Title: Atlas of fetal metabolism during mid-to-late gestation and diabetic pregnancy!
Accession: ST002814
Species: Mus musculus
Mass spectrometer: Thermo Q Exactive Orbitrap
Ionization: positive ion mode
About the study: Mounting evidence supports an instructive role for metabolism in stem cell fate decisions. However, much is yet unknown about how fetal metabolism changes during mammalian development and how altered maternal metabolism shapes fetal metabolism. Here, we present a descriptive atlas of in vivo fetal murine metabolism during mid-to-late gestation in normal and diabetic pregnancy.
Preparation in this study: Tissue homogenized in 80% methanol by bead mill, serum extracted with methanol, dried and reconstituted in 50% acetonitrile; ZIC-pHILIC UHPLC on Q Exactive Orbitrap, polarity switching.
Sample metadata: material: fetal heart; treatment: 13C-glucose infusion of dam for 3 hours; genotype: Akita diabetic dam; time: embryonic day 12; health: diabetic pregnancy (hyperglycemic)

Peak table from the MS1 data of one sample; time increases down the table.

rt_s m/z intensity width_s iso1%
382 160.1878 1.9e5 16 -
382 161.1307 1.6e5 26 -
382 188.0354 1.5e5 22 -
382 148.0428 1.0e5 22 -
382 213.0638 8.3e4 19 -
382 102.0919 6.2e4 35 -
382 146.9805 5.4e4 257 -
382 272.0801 4.4e4 19 -
382 434.3346 3.0e4 71 -
385 79.0220 2.6e5 197 -
385 385.1290 8.4e4 22 -
385 160.0781 8.3e4 32 -
385 104.0826 2.6e4 32 -
385 151.0969 2.4e4 42 -
388 364.1175 2.4e5 22 13
388 220.0818 1.8e5 26 -
388 260.0743 1.6e5 26 -
388 162.0992 1.3e5 29 -
388 247.1292 1.0e5 19 -
388 386.0991 7.2e4 16 -
388 238.0925 6.9e4 39 -
388 201.0873 3.2e4 22 -
388 471.1623 3.0e4 16 -
388 357.2131 2.9e4 19 -
388 236.1503 2.0e4 13 -
388 100.1126 1.7e4 16 -
392 129.0662 5.4e4 23 -
392 160.1206 5.4e4 16 -
392 104.0732 4.7e4 25 -
392 104.0593 2.8e4 45 -
392 276.0484 2.1e4 13 -
392 154.0501 1.8e4 20 -
395 181.0085 6.0e4 20 -
395 221.0188 4.5e4 16 -
395 266.1237 4.4e4 36 -
395 719.2409 3.5e4 13 -
395 276.1444 3.5e4 16 -
395 157.0863 3.5e4 23 -
395 216.0633 3.0e4 23 -
395 341.1560 3.0e4 20 -
395 244.1182 2.4e4 29 -
395 270.1194 1.9e4 23 -
395 166.0978 1.7e4 13 -
395 219.1231 1.3e4 16 -
398 269.0399 1.9e5 23 -
398 199.0370 1.6e5 20 -
398 192.1234 1.1e5 23 -
398 175.0971 5.1e4 23 -
398 212.0119 5.0e4 20 -
398 164.0670 4.4e4 26 -
398 350.1215 4.4e4 20 -
398 212.1162 4.4e4 16 -
398 480.1283 4.1e4 16 -
398 291.0219 3.1e4 23 -
398 302.1000 2.6e4 13 -
398 344.0904 2.6e4 23 -
398 408.1663 2.2e4 13 -
398 191.1108 1.9e4 36 -
398 285.0139 1.9e4 13 -
398 89.0353 1.8e4 16 -
398 235.1694 1.3e4 13 -
401 262.1289 1.3e5 20 21
401 185.0561 1.3e5 20 -
401 259.0929 6.9e4 20 -
401 810.1334 4.0e4 20 -
401 212.0747 3.6e4 36 -
401 210.0767 3.5e4 29 -
401 342.2027 3.1e4 23 -
401 279.1189 2.5e4 20 -
401 254.0698 2.0e4 23 -
401 334.1402 1.7e4 13 -
401 114.0554 1.3e4 16 -
405 413.0978 1.0e5 20 -
405 408.1442 6.8e4 26 -
405 204.0984 5.1e4 23 -
405 235.0929 3.6e4 20 -
405 755.2167 2.3e4 20 -
405 365.2072 2.1e4 26 -
405 430.1259 2.0e4 20 -
405 163.0716 1.9e4 16 -
405 129.0411 1.6e4 13 -
408 189.1068 2.5e5 17 -
408 314.1463 1.1e5 57 -
408 220.1182 1.1e5 20 -
408 165.0761 1.0e5 17 -
408 208.0786 9.0e4 23 -
408 206.1336 7.6e4 14 -
408 176.1285 7.6e4 20 -
408 403.1328 7.4e4 20 -
408 203.0918 6.6e4 17 -
408 186.0969 6.3e4 17 -
408 286.1149 6.2e4 26 -
408 162.0763 6.0e4 68 -
408 148.1245 5.9e4 20 -
408 248.1132 5.8e4 26 -
408 147.0655 5.7e4 14 -
408 304.0869 5.4e4 14 -
408 286.1497 5.4e4 20 -
408 309.0422 4.6e4 20 -
408 225.0737 4.4e4 23 -
